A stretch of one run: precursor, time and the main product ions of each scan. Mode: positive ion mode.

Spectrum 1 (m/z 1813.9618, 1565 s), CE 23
232.5301:863 422.8796:813 434.8329:745 535.7833:829 870.9400:999 1313.2275:941

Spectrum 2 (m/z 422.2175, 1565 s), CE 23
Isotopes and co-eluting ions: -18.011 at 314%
54.0236:851 67.0668:787 83.9501:999 268.7284:737 326.6722:855

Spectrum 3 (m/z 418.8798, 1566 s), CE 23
114.8541:536 145.1327:514 185.2232:501 202.0889:999 243.9967:490

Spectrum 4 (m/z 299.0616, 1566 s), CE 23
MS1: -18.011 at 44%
156.9037:537 241.1837:502 299.0623:999

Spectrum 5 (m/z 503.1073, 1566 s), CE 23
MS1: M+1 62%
60.0001:182 136.8458:193 149.0449:477 167.0550:174 248.9859:194 249.8195:202 254.1678:185 281.0503:334 299.0623:943 320.6624:179 359.0256:256 415.0349:999

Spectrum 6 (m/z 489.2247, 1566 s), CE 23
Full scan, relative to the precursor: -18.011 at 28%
66.0213:868 72.9026:798 74.9917:924 157.9334:999 193.0880:797 224.0909:879 314.9557:799 324.7099:795

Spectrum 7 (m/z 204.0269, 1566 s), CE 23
48.0250:104 81.0055:116 144.9399:114 145.9101:124 202.0888:234 204.0268:999

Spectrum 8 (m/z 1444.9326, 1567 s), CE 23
169.9031:999 383.1247:920 876.7797:944 1083.9104:967

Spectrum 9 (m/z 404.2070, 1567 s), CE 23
50.1057:769 61.6800:710 63.7870:739 76.1197:771 95.8425:685 103.6307:770 131.1559:999 160.2579:713 169.8786:780 354.9420:924

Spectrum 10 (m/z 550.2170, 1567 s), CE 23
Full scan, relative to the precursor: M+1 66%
73.0487:904 146.9263:910 324.9739:999 372.8029:911 375.3875:902

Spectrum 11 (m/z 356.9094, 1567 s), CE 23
64.9776:652 236.1516:756 287.0064:999 316.7966:683

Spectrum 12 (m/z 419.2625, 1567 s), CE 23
55.0266:607 69.0753:610 111.9153:645 111.9206:668 350.8939:999

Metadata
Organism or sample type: Homo sapiens
Acquired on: Thermo Orbitrap Exploris 240
Sample: strain: HFF-hTERT fibroblasts; treatment: mock infection; material: cultured fibroblast cells; time: 24 hours post infection; chromatography: Reversed phase; Phenomenex Kinetex C18 (100 x 2.1mm,2.6um)
Project: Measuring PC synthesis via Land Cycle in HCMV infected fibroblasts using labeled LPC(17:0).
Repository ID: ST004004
